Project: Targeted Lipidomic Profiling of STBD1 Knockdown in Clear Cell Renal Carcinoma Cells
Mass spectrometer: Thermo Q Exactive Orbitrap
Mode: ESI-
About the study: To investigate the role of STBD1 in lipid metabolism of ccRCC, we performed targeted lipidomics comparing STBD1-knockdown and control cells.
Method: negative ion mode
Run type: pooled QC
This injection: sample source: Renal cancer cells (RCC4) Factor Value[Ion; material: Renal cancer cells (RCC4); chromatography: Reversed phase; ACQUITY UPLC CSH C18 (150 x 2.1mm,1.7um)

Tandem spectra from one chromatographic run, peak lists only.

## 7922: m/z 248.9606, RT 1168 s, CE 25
112.9844 | 100

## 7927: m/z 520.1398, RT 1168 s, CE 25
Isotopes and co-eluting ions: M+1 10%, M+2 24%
411.1345 | 100 / 484.1604 | 58 / 409.1334 | 46 / 119.9458 | 43 / 406.2204 | 40 / 403.4940 | 40 / 482.4118 | 38 / 98.0078 | 34 /
106.9383 | 34 / 261.9577 | 33

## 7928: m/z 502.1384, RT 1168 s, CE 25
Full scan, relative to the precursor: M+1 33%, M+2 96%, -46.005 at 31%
456.1324 | 100 / 220.8528 | 35 / 80.9097 | 10 / 311.3655 | 9 / 289.3372 | 8

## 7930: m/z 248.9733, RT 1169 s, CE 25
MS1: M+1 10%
248.9732 | 100 / 112.9844 | 2

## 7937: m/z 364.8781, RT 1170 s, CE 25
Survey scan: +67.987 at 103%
92.9266 | 100 / 102.9552 | 59 / 228.9016 | 17 / 288.1369 | 14 / 113.1079 | 14 / 91.0791 | 11

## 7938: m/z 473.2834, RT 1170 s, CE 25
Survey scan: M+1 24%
473.2826 | 100 / 97.4767 | 20 / 82.8342 | 7 / 206.7484 | 6 / 136.2596 | 6 / 152.5557 | 6 / 135.8577 | 6

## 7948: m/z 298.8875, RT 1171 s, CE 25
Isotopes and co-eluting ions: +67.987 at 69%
94.9237 | 100 / 102.9551 | 29 / 104.9521 | 16

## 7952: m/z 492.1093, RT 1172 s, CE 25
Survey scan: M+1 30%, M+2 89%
456.1327 | 100 / 492.1095 | 37 / 220.8529 | 31 / 383.1031 | 15 / 381.1072 | 7 / 132.0460 | 6 / 230.0383 | 6 / 454.1401 | 6 /
202.8425 | 6 / 138.8935 | 5

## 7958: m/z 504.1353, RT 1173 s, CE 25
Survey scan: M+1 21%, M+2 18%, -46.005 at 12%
458.1298 | 100 / 222.8501 | 26 / 231.9315 | 19 / 500.1511 | 11 / 207.2333 | 10 / 86.9018 | 10

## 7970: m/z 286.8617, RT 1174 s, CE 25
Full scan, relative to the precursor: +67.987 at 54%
92.9267 | 100 / 102.9550 | 8 / 150.8859 | 8 / 138.8360 | 6 / 181.9061 | 6 / 160.9139 | 6

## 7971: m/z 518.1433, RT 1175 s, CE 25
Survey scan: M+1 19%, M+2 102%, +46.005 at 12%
409.1363 | 100 / 119.9458 | 65 / 482.1683 | 42 / 126.9382 | 41 / 222.8500 | 38 / 180.9030 | 36 / 212.9073 | 35 / 176.2055 | 30

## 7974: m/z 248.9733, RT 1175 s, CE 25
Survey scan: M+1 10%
248.9732 | 100 / 112.9844 | 2

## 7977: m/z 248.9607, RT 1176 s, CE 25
112.9844 | 100

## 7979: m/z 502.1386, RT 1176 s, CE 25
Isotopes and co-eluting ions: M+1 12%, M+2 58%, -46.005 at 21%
456.1318 | 100 / 220.8529 | 32 / 303.1529 | 13 / 495.8005 | 13 / 390.1599 | 12

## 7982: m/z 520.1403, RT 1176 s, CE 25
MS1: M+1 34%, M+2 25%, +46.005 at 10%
411.1348 | 100 / 484.1616 | 56 / 409.1328 | 47 / 119.9453 | 42 / 84.8780 | 31

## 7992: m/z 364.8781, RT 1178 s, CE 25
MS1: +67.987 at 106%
92.9266 | 100 / 102.9555 | 74 / 228.9035 | 20 / 204.9852 | 14 / 192.2015 | 14 / 118.1277 | 13 / 362.2652 | 13 / 98.1212 | 12

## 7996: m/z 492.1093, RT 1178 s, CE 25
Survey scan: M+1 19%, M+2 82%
456.1324 | 100 / 492.1096 | 41 / 220.8532 | 29 / 383.1039 | 13 / 381.1050 | 8 / 397.9619 | 6 / 202.8429 | 5 / 154.1292 | 5 /
291.9981 | 5 / 294.7390 | 5

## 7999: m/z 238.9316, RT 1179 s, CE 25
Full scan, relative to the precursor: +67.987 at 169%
102.9555 | 100 / 112.9841 | 11 / 195.1382 | 8 / 156.8955 | 3

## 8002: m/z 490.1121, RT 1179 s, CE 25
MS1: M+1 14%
381.1069 | 100 / 454.1349 | 78 / 259.8445 | 22 / 308.9070 | 21

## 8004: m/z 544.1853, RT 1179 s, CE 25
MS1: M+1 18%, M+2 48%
498.1780 | 100 / 513.4798 | 18 / 317.9638 | 17 / 450.6576 | 15

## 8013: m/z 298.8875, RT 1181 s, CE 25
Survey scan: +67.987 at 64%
94.9237 | 100 / 104.9520 | 37 / 102.9553 | 26 / 277.0891 | 11 / 92.9260 | 9 / 152.9897 | 8 / 162.9122 | 8 / 81.9458 | 8

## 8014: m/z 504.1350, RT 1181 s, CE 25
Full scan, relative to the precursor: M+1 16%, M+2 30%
458.1296 | 100 / 222.8496 | 27 / 299.9186 | 16 / 322.3591 | 12

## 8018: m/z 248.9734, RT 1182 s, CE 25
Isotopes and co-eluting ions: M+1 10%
248.9731 | 100 / 112.9844 | 2

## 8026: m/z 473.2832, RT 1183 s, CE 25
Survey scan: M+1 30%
473.2816 | 100 / 255.2426 | 6 / 257.0685 | 6 / 198.2138 | 5 / 151.9823 | 5 / 214.8660 | 5

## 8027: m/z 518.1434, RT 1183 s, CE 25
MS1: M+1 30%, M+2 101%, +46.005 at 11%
409.1372 | 100 / 119.9455 | 83 / 220.8322 | 47 / 343.7283 | 46 / 496.1109 | 41 / 436.7498 | 40 / 228.0156 | 38 / 465.1593 | 38

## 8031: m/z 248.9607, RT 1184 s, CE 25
112.9844 | 100

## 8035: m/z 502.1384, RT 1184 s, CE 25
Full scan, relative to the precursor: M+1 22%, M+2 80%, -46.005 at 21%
456.1325 | 100 / 220.8525 | 40 / 282.9658 | 14 / 222.7774 | 13 / 230.2571 | 12 / 215.8342 | 12

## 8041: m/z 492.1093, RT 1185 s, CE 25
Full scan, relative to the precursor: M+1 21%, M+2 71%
456.1327 | 100 / 492.1078 | 50 / 220.8524 | 36 / 383.1020 | 21 / 350.9040 | 7 / 131.9039 | 7 / 202.8437 | 7 / 459.9462 | 7 /
277.2811 | 7 / 212.7710 | 7

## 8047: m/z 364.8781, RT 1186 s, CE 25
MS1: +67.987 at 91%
92.9267 | 100 / 102.9557 | 57 / 228.9026 | 17 / 170.9442 | 16 / 194.9990 | 13 / 360.6949 | 11

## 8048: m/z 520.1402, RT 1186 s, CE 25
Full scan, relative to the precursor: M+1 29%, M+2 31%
411.1353 | 100 / 484.1646 | 70 / 119.9454 | 50 / 121.9434 | 48 / 409.1371 | 41 / 457.5229 | 40 / 391.8183 | 40 / 199.1393 | 37 /
440.1128 | 37 / 247.9673 | 36

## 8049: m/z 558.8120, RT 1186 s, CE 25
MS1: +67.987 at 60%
97.4797 | 100 / 92.9259 | 93 / 139.7705 | 57 / 122.0267 | 48

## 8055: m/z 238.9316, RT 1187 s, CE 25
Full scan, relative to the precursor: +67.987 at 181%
102.9555 | 100 / 195.1383 | 9 / 112.9841 | 8 / 206.9395 | 4 / 101.8880 | 3

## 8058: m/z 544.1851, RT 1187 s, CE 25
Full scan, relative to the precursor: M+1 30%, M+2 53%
498.1803 | 100 / 262.8983 | 22 / 89.5997 | 18 / 122.4835 | 15

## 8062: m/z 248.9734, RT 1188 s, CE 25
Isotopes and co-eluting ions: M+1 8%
248.9732 | 100 / 112.9844 | 2

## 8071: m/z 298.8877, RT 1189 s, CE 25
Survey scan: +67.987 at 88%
94.9236 | 100 / 102.9548 | 24 / 104.9523 | 20 / 102.8815 | 7 / 262.8923 | 7 / 81.9778 | 7

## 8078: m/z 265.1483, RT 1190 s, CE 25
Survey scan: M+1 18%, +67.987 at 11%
265.1477 | 100 / 96.9582 | 7 / 220.8181 | 4 / 165.1346 | 3

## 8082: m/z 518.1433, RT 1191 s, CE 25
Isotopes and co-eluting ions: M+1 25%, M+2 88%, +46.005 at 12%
409.1367 | 100 / 119.9454 | 67 / 482.1643 | 56 / 458.1296 | 41 / 125.8725 | 29 / 378.0260 | 27 / 198.8566 | 23 / 312.8383 | 22 /
480.2413 | 22 / 438.2605 | 21

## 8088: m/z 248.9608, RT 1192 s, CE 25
112.9844 | 100

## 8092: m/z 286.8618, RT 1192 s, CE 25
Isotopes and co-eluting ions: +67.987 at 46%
92.9266 | 100 / 150.8857 | 7 / 102.9556 | 6 / 76.9216 | 6 / 188.8729 | 5

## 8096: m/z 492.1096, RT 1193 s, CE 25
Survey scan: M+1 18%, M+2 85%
456.1321 | 100 / 492.1108 | 34 / 220.8528 | 27 / 383.1033 | 20 / 381.1080 | 8 / 454.1355 | 7 / 96.8984 | 6 / 301.7284 | 5 /
79.9602 | 5 / 84.9954 | 4

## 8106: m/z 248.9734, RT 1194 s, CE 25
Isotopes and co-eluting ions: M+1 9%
248.9732 | 100 / 112.9844 | 2

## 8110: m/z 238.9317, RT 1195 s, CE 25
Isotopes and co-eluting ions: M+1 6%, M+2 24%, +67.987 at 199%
102.9555 | 100 / 112.9845 | 10 / 195.1386 | 9 / 105.8706 | 3 / 147.9139 | 3

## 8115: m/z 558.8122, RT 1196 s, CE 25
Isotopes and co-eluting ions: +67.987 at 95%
286.8605 | 100 / 92.9263 | 91 / 218.8741 | 74 / 354.0708 | 58 / 311.9046 | 50 / 359.0180 | 49

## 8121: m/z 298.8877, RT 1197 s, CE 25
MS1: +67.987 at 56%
94.9237 | 100 / 104.9522 | 28 / 102.9551 | 26 / 262.8927 | 11 / 293.7173 | 9

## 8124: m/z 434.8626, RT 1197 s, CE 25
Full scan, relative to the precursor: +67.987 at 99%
94.9232 | 100 / 230.8992 | 64 / 104.9523 | 49 / 234.1808 | 43 / 240.8895 | 42 / 217.2245 | 42 / 80.0700 | 40 / 284.2438 | 38 /
202.7773 | 34

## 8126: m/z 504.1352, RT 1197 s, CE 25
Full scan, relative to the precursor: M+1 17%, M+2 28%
458.1298 | 100 / 222.8508 | 27 / 231.9319 | 26 / 136.1777 | 14 / 197.0498 | 12 / 88.9506 | 11 / 373.0615 | 10

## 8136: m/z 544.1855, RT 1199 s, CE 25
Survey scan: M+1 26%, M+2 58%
498.1813 | 100 / 262.9003 | 19 / 167.0662 | 13 / 142.9806 | 12

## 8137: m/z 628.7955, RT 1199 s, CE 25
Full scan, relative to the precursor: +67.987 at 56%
580.3589 | 100 / 288.8586 | 87 / 580.2744 | 74 / 220.8705 | 54 / 102.9555 | 48 / 94.9235 | 47 / 230.9009 | 45 / 118.0517 | 42 /
382.1203 | 39

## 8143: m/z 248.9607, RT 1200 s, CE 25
112.9844 | 100

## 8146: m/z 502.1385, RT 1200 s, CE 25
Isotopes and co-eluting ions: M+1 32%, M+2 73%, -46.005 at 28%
456.1333 | 100 / 220.8527 | 22 / 411.9020 | 15 / 215.0609 | 10

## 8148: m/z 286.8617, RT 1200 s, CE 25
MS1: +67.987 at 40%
92.9267 | 100 / 102.9555 | 9 / 150.8857 | 6 / 105.1129 | 5 / 228.0590 | 5 / 123.9843 | 5

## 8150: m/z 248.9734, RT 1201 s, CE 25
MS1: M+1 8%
248.9732 | 100 / 112.9844 | 2

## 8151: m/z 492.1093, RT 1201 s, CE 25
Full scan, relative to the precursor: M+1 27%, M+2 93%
456.1326 | 100 / 492.1099 | 42 / 220.8534 | 39 / 383.1037 | 13 / 317.6680 | 7 / 269.2965 | 7 / 436.2950 | 7 / 118.0336 | 6 /
417.1300 | 6

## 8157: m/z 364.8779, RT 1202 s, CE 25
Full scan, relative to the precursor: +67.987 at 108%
92.9267 | 100 / 102.9556 | 74 / 228.9029 | 22 / 266.8222 | 11 / 86.8736 | 10

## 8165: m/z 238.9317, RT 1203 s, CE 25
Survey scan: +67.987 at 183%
102.9555 | 100 / 195.1385 | 10 / 112.9841 | 8 / 83.8897 | 3 / 114.0453 | 3

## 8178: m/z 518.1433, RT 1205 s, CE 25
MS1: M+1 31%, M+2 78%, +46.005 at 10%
409.1375 | 100 / 119.9454 | 44 / 482.1623 | 28 / 177.9074 | 18

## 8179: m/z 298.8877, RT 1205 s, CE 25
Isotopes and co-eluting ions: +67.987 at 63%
94.9238 | 100 / 102.9549 | 32 / 104.9521 | 25 / 137.0784 | 7

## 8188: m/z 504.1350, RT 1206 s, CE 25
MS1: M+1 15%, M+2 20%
458.1306 | 100 / 222.8505 | 26 / 231.9310 | 13 / 492.2152 | 10 / 290.8715 | 10 / 182.1137 | 8

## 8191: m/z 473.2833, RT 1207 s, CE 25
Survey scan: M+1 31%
473.2811 | 100 / 402.5912 | 8 / 80.2101 | 8 / 103.2306 | 7

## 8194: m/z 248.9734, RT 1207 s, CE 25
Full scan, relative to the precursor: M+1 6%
248.9732 | 100 / 112.9844 | 2

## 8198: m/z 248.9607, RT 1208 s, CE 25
112.9844 | 100

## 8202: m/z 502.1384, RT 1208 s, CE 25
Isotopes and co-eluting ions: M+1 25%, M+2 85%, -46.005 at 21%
456.1324 | 100 / 220.8533 | 43 / 97.4783 | 18 / 141.2972 | 10 / 188.7769 | 9 / 78.6686 | 9

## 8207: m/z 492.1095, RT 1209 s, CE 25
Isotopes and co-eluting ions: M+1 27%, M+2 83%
456.1333 | 100 / 492.1091 | 32 / 220.8529 | 28 / 383.1023 | 12 / 186.9763 | 8 / 440.8175 | 7 / 454.1357 | 7 / 91.9339 | 6

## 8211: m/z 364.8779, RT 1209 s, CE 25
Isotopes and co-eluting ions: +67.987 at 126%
92.9265 | 100 / 102.9557 | 59 / 228.9034 | 13 / 285.0039 | 12 / 189.9639 | 11

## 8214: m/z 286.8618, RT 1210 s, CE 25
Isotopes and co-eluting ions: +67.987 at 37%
92.9266 | 100 / 102.9556 | 7 / 202.9975 | 6

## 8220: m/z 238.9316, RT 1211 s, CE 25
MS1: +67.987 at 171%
102.9555 | 100 / 195.1387 | 11 / 112.9841 | 8

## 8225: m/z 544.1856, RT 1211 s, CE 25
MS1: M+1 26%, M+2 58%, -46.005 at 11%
498.1766 | 100 / 375.9372 | 25 / 207.9546 | 23 / 262.1754 | 22 / 399.0358 | 20

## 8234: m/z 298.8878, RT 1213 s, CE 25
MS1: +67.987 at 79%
94.9237 | 100 / 104.9522 | 23 / 102.9554 | 20 / 262.8937 | 9 / 220.0538 | 8

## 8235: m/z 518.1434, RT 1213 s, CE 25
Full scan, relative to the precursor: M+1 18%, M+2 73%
409.1370 | 100 / 119.9454 | 90 / 247.9679 | 55 / 423.9709 | 52 / 343.1681 | 50 / 359.3339 | 46 / 196.8707 | 43

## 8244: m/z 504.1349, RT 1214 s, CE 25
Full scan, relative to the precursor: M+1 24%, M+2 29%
458.1281 | 100 / 231.9310 | 40 / 222.8497 | 35 / 299.9200 | 16 / 499.8976 | 12 / 468.3204 | 12 / 307.3670 | 12 / 458.3228 | 12 /
471.3427 | 12 / 314.2374 | 11

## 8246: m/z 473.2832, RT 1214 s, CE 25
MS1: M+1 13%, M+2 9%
473.2829 | 100 / 97.4766 | 14 / 263.5419 | 6 / 94.6260 | 5

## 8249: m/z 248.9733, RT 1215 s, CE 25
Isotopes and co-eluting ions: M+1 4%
248.9732 | 100 / 112.9844 | 1

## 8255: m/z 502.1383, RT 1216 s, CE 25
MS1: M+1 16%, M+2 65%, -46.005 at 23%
456.1316 | 100 / 220.8527 | 37 / 473.7074 | 13 / 195.0423 | 13

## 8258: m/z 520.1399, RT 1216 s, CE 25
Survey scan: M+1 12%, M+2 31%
411.1340 | 100 / 409.1352 | 74 / 121.9423 | 51 / 270.8723 | 35 / 269.1608 | 33 / 86.9336 | 31

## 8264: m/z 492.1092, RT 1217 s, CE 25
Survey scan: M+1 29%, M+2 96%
456.1327 | 100 / 492.1104 | 33 / 220.8532 | 25 / 383.1032 | 18

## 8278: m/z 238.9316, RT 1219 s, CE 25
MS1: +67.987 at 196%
102.9555 | 100 / 195.1389 | 9 / 112.9841 | 8 / 209.1230 | 3

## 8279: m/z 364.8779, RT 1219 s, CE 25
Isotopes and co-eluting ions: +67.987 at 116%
92.9267 | 100 / 102.9552 | 40 / 228.9027 | 13 / 99.1234 | 10 / 89.9950 | 9

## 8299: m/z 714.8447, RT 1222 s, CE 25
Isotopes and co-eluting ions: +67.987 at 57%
238.9303 | 100 / 102.9552 | 66 / 306.9192 | 42 / 112.9843 | 39 / 248.9602 | 38 / 623.1404 | 22 / 404.7665 | 22 / 610.8411 | 22 /
146.9656 | 21 / 128.1149 | 20

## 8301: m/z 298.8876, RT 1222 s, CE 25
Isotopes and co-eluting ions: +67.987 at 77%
94.9237 | 100 / 104.9521 | 23 / 102.9548 | 22 / 262.8925 | 12 / 252.9962 | 9 / 246.8990 | 8 / 222.0419 | 7

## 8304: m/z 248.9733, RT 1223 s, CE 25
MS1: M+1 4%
248.9731 | 100 / 112.9843 | 1

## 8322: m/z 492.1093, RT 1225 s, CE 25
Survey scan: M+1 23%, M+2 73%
456.1328 | 100 / 220.8535 | 23 / 166.0513 | 18 / 220.8731 | 17 / 290.0547 | 16 / 278.7364 | 16 / 215.1404 | 15

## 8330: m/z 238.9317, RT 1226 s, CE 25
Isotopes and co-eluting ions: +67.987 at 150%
102.9555 | 100 / 112.9844 | 6 / 206.9418 | 5 / 195.1388 | 5 / 101.0886 | 4 / 164.8945 | 3 / 91.0352 | 3

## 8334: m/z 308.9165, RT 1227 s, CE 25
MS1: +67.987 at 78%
104.9525 | 100 / 220.8530 | 16 / 112.9840 | 16 / 259.2092 | 6 / 226.2105 | 6 / 181.8383 | 6 / 96.0250 | 5

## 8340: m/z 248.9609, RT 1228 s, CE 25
112.9843 | 100

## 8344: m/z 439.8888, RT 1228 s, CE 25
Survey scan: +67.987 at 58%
235.9260 | 100 / 112.9838 | 16 / 145.9299 | 10 / 250.0735 | 8 / 124.8387 | 8 / 93.9245 | 7

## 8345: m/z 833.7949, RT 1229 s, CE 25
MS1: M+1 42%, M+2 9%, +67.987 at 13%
734.7621 | 100 / 746.7607 | 84 / 156.1504 | 12 / 112.9846 | 11 / 182.0941 | 7

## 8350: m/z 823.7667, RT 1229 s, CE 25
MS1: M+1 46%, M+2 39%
112.9838 | 100 / 723.7822 | 57 / 504.0674 | 57 / 276.8690 | 56 / 166.8864 | 54 / 105.1325 | 48

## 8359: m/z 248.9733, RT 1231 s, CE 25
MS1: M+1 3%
248.9731 | 100 / 112.9843 | 3

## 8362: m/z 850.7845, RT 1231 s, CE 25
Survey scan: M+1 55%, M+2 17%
238.9313 | 100 / 306.9194 | 98 / 102.9554 | 46 / 112.9844 | 44 / 374.9068 | 44 / 248.9600 | 40 / 316.9472 | 30 / 442.8940 | 25 /
384.9333 | 14 / 170.9436 | 13

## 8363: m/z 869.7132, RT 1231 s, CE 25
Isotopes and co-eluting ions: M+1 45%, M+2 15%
80.9154 | 100 / 78.9175 | 18 / 112.9839 | 8 / 248.9610 | 3 / 272.2661 | 3 / 147.8214 | 3 / 317.2290 | 2 / 234.8405 | 2

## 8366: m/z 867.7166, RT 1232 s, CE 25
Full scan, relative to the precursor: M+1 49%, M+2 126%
78.9175 | 100 / 112.9840 | 12 / 80.9147 | 10 / 316.0411 | 5 / 164.0675 | 5 / 509.1163 | 5 / 650.8350 | 4 / 280.2137 | 4 /
675.5660 | 4 / 216.8235 | 4

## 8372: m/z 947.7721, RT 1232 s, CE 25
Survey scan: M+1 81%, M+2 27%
115.9195 | 100 / 158.9748 | 78 / 100.9324 | 28 / 112.9841 | 14 / 436.1808 | 5 / 435.7303 | 5 / 329.0035 | 4

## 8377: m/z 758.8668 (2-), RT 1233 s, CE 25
97.4781 | 100 / 112.9843 | 97 / 248.9604 | 62 / 316.9477 | 36 / 452.9233 | 20 / 588.8965 | 17 / 180.9716 | 14 / 384.9361 | 14 /
636.4645 | 14 / 328.2405 | 13

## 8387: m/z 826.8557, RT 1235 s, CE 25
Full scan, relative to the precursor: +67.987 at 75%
112.9845 | 100 / 248.9612 | 60 / 316.9465 | 37 / 180.9732 | 30 / 168.0618 | 21 / 135.1184 | 18 / 554.3489 | 18 / 316.7736 | 17 /
434.8728 | 17 / 112.8867 | 17

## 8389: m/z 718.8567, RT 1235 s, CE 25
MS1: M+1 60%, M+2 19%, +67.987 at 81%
242.9432 | 100 / 174.9549 | 79 / 310.9312 | 39 / 378.9160 | 21

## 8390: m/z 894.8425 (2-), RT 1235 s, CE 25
112.9842 | 100 / 248.9599 | 57 / 580.3975 | 30 / 316.9479 | 30 / 452.9207 | 23 / 97.4791 | 23 / 180.9727 | 20 / 384.9342 | 17 /
131.4317 | 15 / 1287.3379 | 13

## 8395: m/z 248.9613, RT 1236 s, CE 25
112.9844 | 100

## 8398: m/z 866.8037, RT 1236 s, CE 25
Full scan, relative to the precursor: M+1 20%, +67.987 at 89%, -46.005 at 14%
322.9050 | 100 / 458.8800 | 67 / 390.8916 | 66 / 526.8677 | 49 / 254.9173 | 20 / 112.9841 | 19 / 238.9311 | 14 / 594.8578 | 14 /
785.0489 | 10 / 451.9964 | 9

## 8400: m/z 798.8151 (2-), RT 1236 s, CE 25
390.8923 | 100 / 322.9042 | 99 / 458.8792 | 90 / 526.8670 | 64 / 97.4781 | 59 / 254.9182 | 32 / 594.8580 | 18 / 112.9846 | 16 /
306.9196 | 15 / 238.9318 | 12

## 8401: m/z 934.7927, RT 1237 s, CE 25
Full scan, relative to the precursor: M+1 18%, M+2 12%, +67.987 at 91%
390.8916 | 100 / 458.8797 | 95 / 322.9037 | 94 / 526.8680 | 81 / 112.9841 | 47 / 594.8521 | 27 / 254.9177 | 22 / 580.3079 | 21 /
580.4005 | 20 / 306.9202 | 15
